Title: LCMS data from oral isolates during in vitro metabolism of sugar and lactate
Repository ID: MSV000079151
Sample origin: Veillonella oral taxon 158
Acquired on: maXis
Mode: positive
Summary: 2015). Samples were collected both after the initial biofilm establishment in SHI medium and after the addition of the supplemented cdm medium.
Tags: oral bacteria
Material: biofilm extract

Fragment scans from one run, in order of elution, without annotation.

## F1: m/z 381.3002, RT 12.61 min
top (> 50 %)	381.295
mid (4–15 %)	109.103; 172.112; 198.967; 217.036; 276.893; 283.118; 331.215; 337.174; 342.678

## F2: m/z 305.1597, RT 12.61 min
top (> 50 %)	305.157
mid (4–15 %)	156.081; 165.127; 204.084; 285.032

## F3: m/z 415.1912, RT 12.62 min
top (> 50 %)	415.187
mid (4–15 %)	116.053; 172.115
low (≤ 4 %)	117.057; 173.127; 174.111; 178.129; 206.098; 210.089; 302.139

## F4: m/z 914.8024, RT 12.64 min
top (> 50 %)	522.596
high (15–50 %)	523.597; 524.607
mid (4–15 %)	172.118; 447.347; 455.148; 522.666; 577.797; 780.894; 885.575

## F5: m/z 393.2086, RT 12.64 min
top (> 50 %)	172.115
high (15–50 %)	116.053; 204.086
mid (4–15 %)	156.140; 173.115; 174.111; 240.906; 264.059; 349.241; 393.209

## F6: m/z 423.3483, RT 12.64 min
top (> 50 %)	282.279; 300.289
mid (4–15 %)	167.993; 283.279; 301.293; 421.352

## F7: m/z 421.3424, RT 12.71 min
top (> 50 %)	421.336
high (15–50 %)	172.117; 204.086; 382.079; 400.094
mid (4–15 %)	109.097; 184.073; 294.969; 390.244; 390.756

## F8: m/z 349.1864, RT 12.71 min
top (> 50 %)	184.073; 349.182
high (15–50 %)	264.267
mid (4–15 %)	159.968; 211.039; 233.018; 237.220; 256.266; 296.890; 343.285

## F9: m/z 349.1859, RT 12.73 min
top (> 50 %)	184.073; 264.271; 349.183
mid (4–15 %)	95.084; 136.003; 256.271; 265.276; 304.920; 343.279; 347.285

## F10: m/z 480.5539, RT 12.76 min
top (> 50 %)	144.107; 186.041; 239.885; 301.130; 311.290; 321.108; 435.250; 476.908; 477.345; 478.446

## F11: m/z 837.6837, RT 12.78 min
top (> 50 %)	184.073
high (15–50 %)	185.079; 542.491; 652.611; 654.614; 778.624; 833.628; 834.630; 835.671; 837.677

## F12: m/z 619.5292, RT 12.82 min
top (> 50 %)	619.527
high (15–50 %)	393.968; 415.973; 455.990; 475.994; 477.990; 493.999; 540.006; 558.019; 617.507

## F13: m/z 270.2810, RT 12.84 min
top (> 50 %)	270.279
mid (4–15 %)	135.001; 185.127; 190.008; 206.982; 213.163; 215.177; 227.162; 266.723; 268.236

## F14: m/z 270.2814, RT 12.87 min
top (> 50 %)	270.279
mid (4–15 %)	132.987; 135.004; 149.000; 159.121; 254.258

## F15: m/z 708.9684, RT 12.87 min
top (> 50 %)	184.074
high (15–50 %)	186.079; 705.583; 708.964
mid (4–15 %)	127.006; 185.073; 187.081; 564.553; 704.581; 706.588

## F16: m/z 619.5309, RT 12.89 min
top (> 50 %)	619.522
high (15–50 %)	291.945; 323.250; 331.954; 351.965; 413.976; 455.975; 475.992; 477.991; 540.003

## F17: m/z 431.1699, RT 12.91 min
top (> 50 %)	227.080; 431.171
high (15–50 %)	172.118
mid (4–15 %)	116.056; 174.112; 226.952; 228.083; 229.072; 245.088; 316.122

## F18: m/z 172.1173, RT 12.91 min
top (> 50 %)	116.053; 121.089; 127.958; 135.106
high (15–50 %)	159.108

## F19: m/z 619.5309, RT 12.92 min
top (> 50 %)	619.532
high (15–50 %)	540.011; 558.017
mid (4–15 %)	248.920; 289.946; 331.954; 393.975; 455.986; 541.009; 617.516

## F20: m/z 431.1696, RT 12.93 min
top (> 50 %)	227.079; 431.170
high (15–50 %)	172.117; 226.954; 228.082
mid (4–15 %)	116.054; 174.118; 229.080; 245.092; 428.431

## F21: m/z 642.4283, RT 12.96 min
top (> 50 %)	642.424
mid (4–15 %)	151.140; 216.934; 226.951; 310.312; 434.261; 621.460; 640.418; 640.467; 640.909

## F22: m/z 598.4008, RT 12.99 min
top (> 50 %)	598.397
high (15–50 %)	283.257; 297.276
mid (4–15 %)	163.147; 173.076; 265.249; 511.372; 561.873; 596.303; 596.525

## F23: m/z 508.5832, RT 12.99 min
top (> 50 %)	508.580
high (15–50 %)	471.101; 506.231
mid (4–15 %)	145.988; 172.115; 191.002; 226.954; 334.155; 381.278; 467.165

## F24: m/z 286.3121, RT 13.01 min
top (> 50 %)	286.310
mid (4–15 %)	116.945; 133.085; 177.983; 220.173; 239.152; 248.148; 284.281

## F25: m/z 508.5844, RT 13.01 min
top (> 50 %)	508.581
high (15–50 %)	506.225; 506.476
mid (4–15 %)	270.025; 342.206; 449.776; 463.396; 471.099; 492.575; 505.429

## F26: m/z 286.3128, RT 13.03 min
top (> 50 %)	286.309
mid (4–15 %)	103.083; 115.074; 153.124; 163.151; 187.171; 191.917; 217.113; 240.915; 284.297

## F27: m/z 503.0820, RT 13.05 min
top (> 50 %)	172.116
high (15–50 %)	116.053
mid (4–15 %)	173.119; 174.113; 503.076

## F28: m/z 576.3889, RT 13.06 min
top (> 50 %)	576.382
high (15–50 %)	574.531
mid (4–15 %)	117.096; 150.127; 304.072; 509.249; 513.476; 537.313; 553.367; 573.518

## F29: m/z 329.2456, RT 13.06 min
top (> 50 %)	329.243
high (15–50 %)	285.274; 286.282
mid (4–15 %)	131.068; 223.910; 243.073; 268.275; 286.149; 286.310; 327.257

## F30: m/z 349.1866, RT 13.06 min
top (> 50 %)	349.183
high (15–50 %)	184.073
mid (4–15 %)	164.146; 185.075; 187.155; 191.900; 264.259; 289.133; 311.235; 329.258

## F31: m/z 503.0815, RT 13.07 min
top (> 50 %)	172.115
mid (4–15 %)	116.054; 173.118; 174.111; 503.079

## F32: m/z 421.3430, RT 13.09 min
top (> 50 %)	421.342
high (15–50 %)	115.088; 135.009; 419.273
mid (4–15 %)	90.980; 158.993; 174.909; 226.954; 341.209; 419.301

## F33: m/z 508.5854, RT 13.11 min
top (> 50 %)	508.578
mid (4–15 %)	265.259; 270.277; 270.323; 343.264; 462.425; 491.318; 492.540; 494.561; 506.457

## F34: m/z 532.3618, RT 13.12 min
top (> 50 %)	532.355
high (15–50 %)	529.291; 529.444; 530.301
mid (4–15 %)	270.991; 394.882; 465.215; 491.406; 503.220; 530.547

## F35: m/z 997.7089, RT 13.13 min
top (> 50 %)	997.697
mid (4–15 %)	116.052; 146.991; 494.543; 522.598; 666.477; 678.420; 725.553; 860.614; 994.742

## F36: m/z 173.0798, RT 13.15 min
top (> 50 %)	173.079
high (15–50 %)	171.098
mid (4–15 %)	112.966; 134.095; 143.067; 155.085; 158.101; 159.091; 171.152

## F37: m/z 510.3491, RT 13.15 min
top (> 50 %)	508.583; 510.346
mid (4–15 %)	161.129; 270.312; 372.957; 375.942; 457.942; 468.276; 482.312; 507.555

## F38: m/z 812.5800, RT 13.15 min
top (> 50 %)	150.128
high (15–50 %)	184.073
mid (4–15 %)	135.103; 151.131

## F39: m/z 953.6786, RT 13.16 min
top (> 50 %)	953.671
high (15–50 %)	226.950
mid (4–15 %)	158.969; 292.960; 297.934; 406.936; 850.827; 934.581; 950.485; 950.607

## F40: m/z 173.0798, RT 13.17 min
top (> 50 %)	173.079
high (15–50 %)	159.092
mid (4–15 %)	135.103; 158.096; 160.102; 171.098

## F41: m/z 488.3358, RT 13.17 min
top (> 50 %)	488.332
mid (4–15 %)	151.128; 199.967; 216.921; 226.954; 372.900; 470.285; 485.390; 486.409; 486.500

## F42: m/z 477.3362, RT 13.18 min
top (> 50 %)	475.319; 477.332
high (15–50 %)	475.414
mid (4–15 %)	236.069; 248.126; 254.286; 283.081; 285.016; 415.195; 439.132

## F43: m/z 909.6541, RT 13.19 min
top (> 50 %)	909.645
mid (4–15 %)	226.953; 260.076; 335.222; 533.227; 666.493; 734.444; 735.470; 772.516; 826.609

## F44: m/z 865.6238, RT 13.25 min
top (> 50 %)	393.296; 495.299; 865.619
high (15–50 %)	146.981; 394.302; 475.381; 476.388; 479.347; 496.302; 862.663

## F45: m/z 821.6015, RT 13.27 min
top (> 50 %)	821.593
mid (4–15 %)	146.984; 155.103; 161.108; 164.142; 217.106; 685.434; 686.435; 802.521; 817.719

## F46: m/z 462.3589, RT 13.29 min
top (> 50 %)	462.355
mid (4–15 %)	459.321
low (≤ 4 %)	132.991; 158.956; 166.081; 319.260; 320.278; 358.299; 423.710; 427.252

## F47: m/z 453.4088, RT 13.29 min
top (> 50 %)	310.310
high (15–50 %)	282.279; 311.313; 328.321
mid (4–15 %)	283.280; 284.283; 329.323; 451.264; 451.372

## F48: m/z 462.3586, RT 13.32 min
top (> 50 %)	462.354
high (15–50 %)	150.129; 459.314
mid (4–15 %)	152.111; 158.963; 200.952; 241.042; 266.966; 403.238; 460.332

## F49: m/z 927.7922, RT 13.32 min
top (> 50 %)	475.387
high (15–50 %)	261.131; 476.385
mid (4–15 %)	114.105; 262.133; 480.345; 494.567; 642.518; 925.627; 927.796

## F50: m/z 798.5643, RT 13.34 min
top (> 50 %)	136.113
high (15–50 %)	137.115
mid (4–15 %)	121.088; 150.125; 173.082; 184.073; 489.348; 544.485; 734.467; 796.535

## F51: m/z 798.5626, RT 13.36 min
top (> 50 %)	136.112
high (15–50 %)	137.115; 150.128; 184.074
mid (4–15 %)	135.005; 167.980; 189.140; 459.332; 796.537; 796.586

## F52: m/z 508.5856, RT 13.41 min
top (> 50 %)	508.581
mid (4–15 %)	257.297; 270.316; 506.462
low (≤ 4 %)	150.132; 172.119; 218.920; 230.250; 251.161; 466.512

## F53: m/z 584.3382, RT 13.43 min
top (> 50 %)	538.516; 582.403; 584.331
high (15–50 %)	150.128; 172.120; 268.081; 282.277; 283.278; 300.288; 539.517

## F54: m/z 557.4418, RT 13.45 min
top (> 50 %)	557.439
mid (4–15 %)	116.063; 150.125; 151.131; 169.975; 233.194; 270.975; 282.277; 303.313; 555.471

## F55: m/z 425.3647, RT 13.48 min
top (> 50 %)	425.360
mid (4–15 %)	145.100; 164.986; 182.897; 187.147; 401.310; 405.350; 409.275; 423.263; 423.357

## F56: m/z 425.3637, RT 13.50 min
top (> 50 %)	425.357
mid (4–15 %)	189.123; 194.992; 224.169; 261.133; 271.027; 287.032; 289.028; 356.140; 385.135

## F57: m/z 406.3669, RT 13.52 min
top (> 50 %)	406.363
high (15–50 %)	135.004; 184.074; 185.078
mid (4–15 %)	125.002; 136.112; 152.010; 325.154; 350.298; 404.210

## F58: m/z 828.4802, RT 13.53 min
top (> 50 %)	264.267; 760.486; 761.489
high (15–50 %)	184.075; 649.637; 762.510; 810.675; 811.682; 825.631; 828.471

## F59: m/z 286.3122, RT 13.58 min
top (> 50 %)	286.311
high (15–50 %)	122.087; 284.295
mid (4–15 %)	134.998; 210.141; 217.932; 220.055; 239.146; 268.253; 268.312

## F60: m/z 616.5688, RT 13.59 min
top (> 50 %)	616.563
high (15–50 %)	150.128
mid (4–15 %)	136.112; 137.110; 173.078; 310.313; 557.350; 613.449; 614.254; 614.538

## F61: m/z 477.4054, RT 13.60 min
top (> 50 %)	256.264; 441.304; 475.324; 477.401
high (15–50 %)	228.233; 270.978; 271.982; 417.283; 435.310; 437.965

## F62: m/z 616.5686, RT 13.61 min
top (> 50 %)	616.565
high (15–50 %)	150.128
mid (4–15 %)	119.088; 173.077; 226.949; 332.292; 577.441; 613.442; 614.526; 614.570

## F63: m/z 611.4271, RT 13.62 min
top (> 50 %)	611.420
high (15–50 %)	135.005; 150.127; 173.078; 200.953; 344.312; 472.922; 570.474; 608.418; 608.503

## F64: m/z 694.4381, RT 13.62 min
top (> 50 %)	424.139; 694.430
high (15–50 %)	173.077; 425.142; 426.143; 549.474; 551.495
mid (4–15 %)	226.949; 396.127; 632.459

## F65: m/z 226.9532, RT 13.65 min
top (> 50 %)	111.119; 126.968; 139.147; 142.161; 142.934; 158.963; 197.104; 209.106; 225.139; 225.180

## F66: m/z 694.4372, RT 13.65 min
top (> 50 %)	424.139
high (15–50 %)	150.129; 217.106; 251.227; 425.145; 694.432
mid (4–15 %)	226.951; 396.145; 691.705; 692.453

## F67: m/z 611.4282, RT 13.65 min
top (> 50 %)	611.424
high (15–50 %)	136.108; 150.131; 172.114; 441.292; 474.947; 608.596; 609.583
mid (4–15 %)	97.103; 336.926

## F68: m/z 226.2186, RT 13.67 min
top (> 50 %)	226.216
mid (4–15 %)	116.973; 123.100; 137.964; 142.126; 143.959; 166.062; 198.103; 208.178; 212.101

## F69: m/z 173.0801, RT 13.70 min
top (> 50 %)	173.079
mid (4–15 %)	134.091; 160.099
low (≤ 4 %)	145.071

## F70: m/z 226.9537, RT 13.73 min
top (> 50 %)	98.963; 109.099; 111.083; 128.148; 143.954; 173.137; 183.094; 186.130; 208.169; 213.140

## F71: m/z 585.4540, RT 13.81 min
top (> 50 %)	583.489; 585.456
high (15–50 %)	109.099; 150.128; 151.131; 226.956; 310.305; 379.908; 582.467; 583.417

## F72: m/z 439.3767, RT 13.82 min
top (> 50 %)	439.376
high (15–50 %)	437.234
mid (4–15 %)	164.113; 173.079; 187.147; 384.058; 402.041; 437.347; 437.490; 437.797

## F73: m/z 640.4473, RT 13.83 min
top (> 50 %)	640.445
high (15–50 %)	136.109; 150.129; 310.309; 328.318; 594.579; 597.475; 601.495; 638.452; 638.660

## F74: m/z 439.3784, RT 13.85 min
top (> 50 %)	439.375
mid (4–15 %)	155.086; 162.963; 200.948; 272.211; 282.298; 321.258; 327.232; 437.233; 437.353

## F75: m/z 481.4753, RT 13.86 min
top (> 50 %)	240.234; 310.311; 312.317; 479.339
high (15–50 %)	242.250; 311.309; 356.358; 441.298; 451.449; 479.307

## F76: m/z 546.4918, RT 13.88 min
top (> 50 %)	546.495
high (15–50 %)	543.367; 543.495
mid (4–15 %)	130.161; 158.963; 277.911; 504.342; 504.967; 508.547; 543.248

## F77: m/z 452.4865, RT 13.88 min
top (> 50 %)	228.227; 450.319; 450.405
high (15–50 %)	128.956; 135.003; 137.134; 195.126; 200.216; 216.928; 450.376

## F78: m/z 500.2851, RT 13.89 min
top (> 50 %)	500.282
high (15–50 %)	158.965; 166.085; 226.951; 310.315; 311.316; 453.486; 461.342; 497.570; 498.408

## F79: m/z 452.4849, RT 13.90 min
top (> 50 %)	452.482
mid (4–15 %)	159.114; 167.993; 196.116; 214.254; 228.233; 285.294; 314.996; 405.327; 450.338

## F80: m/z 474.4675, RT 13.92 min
top (> 50 %)	310.312
high (15–50 %)	311.311
mid (4–15 %)	135.005; 172.119; 270.978; 284.993; 336.928; 407.325; 472.328; 472.844

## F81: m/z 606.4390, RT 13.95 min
top (> 50 %)	606.431
high (15–50 %)	150.128; 603.495; 604.501
mid (4–15 %)	135.102; 226.952; 535.426; 559.325; 559.506; 603.405

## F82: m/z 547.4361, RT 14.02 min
top (> 50 %)	545.362; 545.465; 545.491
high (15–50 %)	167.993; 187.150; 226.919; 275.158; 317.208; 508.554; 544.499

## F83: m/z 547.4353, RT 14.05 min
top (> 50 %)	545.360; 547.432
high (15–50 %)	131.089; 149.131; 150.128; 168.004; 203.143; 254.293; 545.408; 545.493

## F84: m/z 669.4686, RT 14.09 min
top (> 50 %)	669.462
high (15–50 %)	136.110; 150.127; 151.133; 283.266; 284.265; 511.372; 615.332; 666.678; 667.474

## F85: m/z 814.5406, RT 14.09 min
top (> 50 %)	150.128
high (15–50 %)	184.072; 217.103; 270.978; 486.250; 748.545; 811.541; 811.693; 812.551; 814.537

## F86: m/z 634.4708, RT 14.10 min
top (> 50 %)	634.465
mid (4–15 %)	150.127
low (≤ 4 %)	158.964; 310.310; 417.303; 631.469; 631.529; 632.480; 632.552; 632.600

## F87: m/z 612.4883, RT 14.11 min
top (> 50 %)	310.310; 452.391
high (15–50 %)	150.126; 311.313; 453.396; 612.482
mid (4–15 %)	173.082; 312.325; 454.392; 610.543

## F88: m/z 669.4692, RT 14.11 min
top (> 50 %)	669.463
high (15–50 %)	150.127; 226.954; 311.292; 567.445; 666.977; 667.573; 667.806
mid (4–15 %)	257.157; 315.000

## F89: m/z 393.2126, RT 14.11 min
top (> 50 %)	393.207
mid (4–15 %)	135.012; 158.965; 200.951; 207.105; 292.306; 323.997; 374.162; 391.213; 391.252

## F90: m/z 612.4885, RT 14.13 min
top (> 50 %)	310.310; 452.393
high (15–50 %)	311.314; 453.394; 612.481
mid (4–15 %)	150.126; 186.130; 312.324; 454.397; 594.465

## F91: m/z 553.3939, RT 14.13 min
top (> 50 %)	550.628; 551.627; 553.388
high (15–50 %)	150.130; 298.344; 313.184; 351.175; 511.387; 513.419; 551.359

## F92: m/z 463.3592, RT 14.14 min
top (> 50 %)	461.334; 463.355
high (15–50 %)	132.982; 184.113; 224.154; 226.952; 242.278; 270.317; 337.167; 419.338

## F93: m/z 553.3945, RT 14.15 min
top (> 50 %)	550.625; 551.627; 553.400
high (15–50 %)	550.483; 550.545; 551.542
mid (4–15 %)	222.988; 226.956; 513.413; 551.375

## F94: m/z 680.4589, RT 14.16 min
top (> 50 %)	680.452
high (15–50 %)	150.126; 678.687
mid (4–15 %)	179.005; 325.080; 612.491; 615.501; 677.529; 678.242; 678.490

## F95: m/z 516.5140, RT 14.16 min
top (> 50 %)	516.508
high (15–50 %)	477.403; 514.444
mid (4–15 %)	150.127; 158.963; 311.928; 349.182; 427.286; 478.317; 479.328

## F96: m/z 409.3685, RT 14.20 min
top (> 50 %)	409.364
high (15–50 %)	407.367; 407.410
mid (4–15 %)	147.118; 156.138; 221.238; 264.265; 270.994; 353.326; 368.986

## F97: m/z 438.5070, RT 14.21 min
top (> 50 %)	438.505
high (15–50 %)	150.129; 436.300
mid (4–15 %)	242.283; 282.311; 284.292; 395.285; 421.325; 422.433; 436.394

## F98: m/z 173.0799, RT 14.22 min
top (> 50 %)	173.080
mid (4–15 %)	115.057; 131.043; 135.109; 144.080; 146.080; 155.066; 159.090; 160.096
low (≤ 4 %)	161.103

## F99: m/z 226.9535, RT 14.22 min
top (> 50 %)	97.102; 100.075; 111.116; 142.159; 158.962; 182.085; 209.112; 225.138
high (15–50 %)	79.932; 210.132

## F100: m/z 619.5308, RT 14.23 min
top (> 50 %)	150.127; 616.565; 617.473; 617.568; 617.612
high (15–50 %)	151.129; 290.922; 475.991; 477.973; 617.509
